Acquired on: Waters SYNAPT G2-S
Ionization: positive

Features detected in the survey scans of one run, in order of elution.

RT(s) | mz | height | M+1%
111 | 275.109 | 1.4e3 | -
111 | 374.252 | 1.3e3 | 23
111 | 175.149 | 1.0e3 | -
111 | 123.091 | 9.9e2 | -
111 | 208.071 | 9.2e2 | -
111 | 127.072 | 8.9e2 | -
111 | 226.038 | 8.0e2 | -
111 | 238.106 | 8.0e2 | -
111 | 297.057 | 7.7e2 | -
111 | 330.226 | 7.4e2 | -
111 | 272.094 | 6.7e2 | -
111 | 191.107 | 6.6e2 | -
111 | 240.123 | 6.2e2 | -
111 | 256.118 | 5.8e2 | -
111 | 265.155 | 5.5e2 | -
111 | 115.053 | 5.4e2 | -
111 | 161.070 | 5.2e2 | -
111 | 135.030 | 4.7e2 | -
111 | 201.127 | 4.7e2 | -
111 | 218.117 | 4.6e2 | -
111 | 339.122 | 4.6e2 | -
111 | 187.110 | 4.5e2 | -
111 | 458.470 | 4.5e2 | -
111 | 188.092 | 4.3e2 | -
112 | 170.092 | 2.2e3 | -
112 | 239.139 | 1.7e3 | -
112 | 148.076 | 1.6e3 | -
112 | 190.122 | 1.6e3 | -
112 | 299.159 | 1.6e3 | -
112 | 308.104 | 1.5e3 | -
112 | 135.092 | 1.3e3 | -
112 | 107.049 | 1.2e3 | -
112 | 154.072 | 1.2e3 | -
112 | 133.076 | 1.1e3 | -
112 | 269.077 | 1.1e3 | -
112 | 120.044 | 1.1e3 | -
112 | 319.126 | 1.0e3 | -
112 | 191.143 | 1.0e3 | -
112 | 259.097 | 9.6e2 | -
112 | 281.150 | 9.2e2 | -
112 | 249.069 | 9.1e2 | -
112 | 216.123 | 9.0e2 | -
112 | 267.101 | 8.8e2 | -
112 | 211.108 | 8.4e2 | -
112 | 202.107 | 8.1e2 | -
112 | 143.118 | 7.6e2 | -
112 | 197.129 | 7.5e2 | -
112 | 205.097 | 7.4e2 | -
112 | 216.102 | 7.4e2 | -
112 | 229.118 | 7.2e2 | -
112 | 134.027 | 7.0e2 | -
112 | 110.035 | 6.5e2 | -
112 | 259.078 | 6.4e2 | -
112 | 194.117 | 6.4e2 | -
112 | 248.128 | 6.2e2 | -
112 | 387.199 | 6.1e2 | -
112 | 310.146 | 6.1e2 | -
112 | 252.121 | 5.9e2 | -
112 | 167.056 | 5.7e2 | -
112 | 221.129 | 5.6e2 | -
112 | 283.164 | 5.5e2 | -
112 | 176.070 | 5.4e2 | -
112 | 214.107 | 5.4e2 | -
112 | 221.081 | 5.3e2 | -
112 | 356.242 | 5.2e2 | -
112 | 238.127 | 5.1e2 | -
112 | 274.078 | 4.7e2 | -
112 | 490.106 | 4.6e2 | -
112 | 178.123 | 4.5e2 | -
112 | 326.036 | 4.5e2 | -
112 | 238.094 | 4.3e2 | -
113 | 125.107 | 2.2e3 | -
113 | 162.055 | 1.9e3 | -
113 | 192.102 | 1.9e3 | -
113 | 237.148 | 1.8e3 | -
113 | 185.071 | 1.5e3 | -
113 | 449.107 | 1.3e3 | 24
113 | 301.212 | 1.3e3 | -
113 | 209.128 | 1.3e3 | -
113 | 266.138 | 1.0e3 | -
113 | 128.070 | 9.9e2 | -
113 | 135.080 | 9.5e2 | -
113 | 215.103 | 8.6e2 | -
113 | 194.081 | 8.4e2 | -
113 | 298.147 | 7.5e2 | -
113 | 206.117 | 7.2e2 | -
113 | 212.091 | 7.2e2 | -
113 | 285.111 | 6.6e2 | -
113 | 176.107 | 6.3e2 | -
113 | 170.060 | 5.7e2 | -
113 | 145.100 | 5.2e2 | -
113 | 225.124 | 5.0e2 | -
113 | 686.201 | 5.0e2 | -
113 | 163.059 | 4.7e2 | -
113 | 226.106 | 4.5e2 | -
113 | 214.143 | 4.3e2 | -
115 | 172.039 | 2.5e3 | -
115 | 121.065 | 2.2e3 | -
115 | 180.087 | 2.1e3 | -
115 | 271.092 | 1.4e3 | -
115 | 191.118 | 1.3e3 | -
115 | 177.102 | 1.2e3 | -
115 | 177.054 | 1.1e3 | -
115 | 224.128 | 1.0e3 | -
115 | 283.127 | 9.0e2 | -
115 | 255.133 | 8.8e2 | -
115 | 283.111 | 8.7e2 | -
115 | 182.081 | 8.0e2 | -
115 | 100.075 | 8.0e2 | -
115 | 350.122 | 7.7e2 | -
115 | 163.042 | 7.4e2 | -
115 | 187.123 | 7.3e2 | -
115 | 174.091 | 6.7e2 | -
115 | 209.117 | 6.2e2 | -
115 | 197.092 | 6.1e2 | -
115 | 246.133 | 5.8e2 | -
115 | 145.029 | 5.3e2 | -
115 | 121.040 | 5.3e2 | -
115 | 328.211 | 5.2e2 | -
115 | 217.123 | 5.1e2 | -
115 | 244.154 | 5.1e2 | -
115 | 223.168 | 4.9e2 | -
115 | 168.066 | 4.4e2 | -
116 | 181.086 | 2.2e3 | -
116 | 273.075 | 2.1e3 | -
116 | 251.139 | 1.8e3 | -
116 | 219.113 | 1.4e3 | -
116 | 257.095 | 1.3e3 | -
116 | 206.080 | 1.3e3 | -
116 | 150.091 | 1.1e3 | -
116 | 119.068 | 8.6e2 | -
116 | 186.058 | 8.4e2 | -
116 | 365.101 | 5.9e2 | -
116 | 145.048 | 5.2e2 | -
116 | 161.107 | 5.0e2 | -
116 | 229.097 | 4.6e2 | -
116 | 324.155 | 4.3e2 | -
117 | 449.104 | 1.4e3 | -
117 | 128.082 | 1.1e3 | -
117 | 204.068 | 9.1e2 | -
117 | 210.112 | 6.2e2 | -
118 | 115.086 | 2.4e3 | -
118 | 148.112 | 1.1e3 | -
118 | 253.154 | 9.7e2 | -
118 | 288.180 | 5.8e2 | -
119 | 146.117 | 2.1e3 | -
119 | 118.123 | 2.1e3 | -
119 | 185.129 | 5.6e2 | -
119 | 261.123 | 5.4e2 | -
119 | 326.075 | 4.5e2 | -
119 | 100.112 | 4.4e2 | -
119 | 246.170 | 4.3e2 | -
120 | 128.107 | 2.4e3 | -
120 | 180.102 | 1.9e3 | -
120 | 209.092 | 8.3e2 | -
120 | 257.046 | 7.7e2 | -
120 | 110.096 | 7.2e2 | -
120 | 115.075 | 6.8e2 | -
120 | 187.181 | 6.7e2 | -
120 | 110.060 | 6.5e2 | -
120 | 159.019 | 6.3e2 | -
120 | 364.022 | 5.7e2 | -
121 | 301.138 | 1.1e3 | -
121 | 218.138 | 9.8e2 | -
121 | 233.128 | 8.7e2 | -
121 | 160.042 | 8.4e2 | -
121 | 109.101 | 7.2e2 | -
121 | 159.115 | 6.8e2 | -
121 | 240.159 | 6.5e2 | -
121 | 684.204 | 5.5e2 | 64
121 | 267.135 | 5.3e2 | -
121 | 164.070 | 4.9e2 | -
121 | 476.140 | 4.8e2 | -
121 | 190.135 | 4.7e2 | -
121 | 141.102 | 4.7e2 | -
121 | 231.140 | 4.3e2 | -
122 | 154.086 | 1.3e3 | -
122 | 720.713 | 1.1e3 | 45
122 | 200.091 | 9.5e2 | -
122 | 114.102 | 7.8e2 | -
122 | 174.055 | 7.6e2 | -
122 | 272.111 | 5.5e2 | -
123 | 149.060 | 1.5e3 | -
123 | 227.139 | 1.5e3 | -
123 | 116.047 | 1.1e3 | -
123 | 134.060 | 8.8e2 | -
123 | 162.091 | 8.6e2 | -
123 | 191.081 | 8.0e2 | -
123 | 231.112 | 8.0e2 | -
123 | 178.025 | 7.7e2 | -
123 | 223.143 | 7.5e2 | -
123 | 267.132 | 6.6e2 | -
123 | 222.112 | 5.7e2 | -
123 | 142.122 | 4.8e2 | -
123 | 240.141 | 4.8e2 | -
123 | 247.108 | 4.5e2 | -
124 | 475.138 | 2.2e3 | -
124 | 134.096 | 1.5e3 | -
124 | 791.223 | 1.4e3 | -
124 | 186.076 | 1.1e3 | -
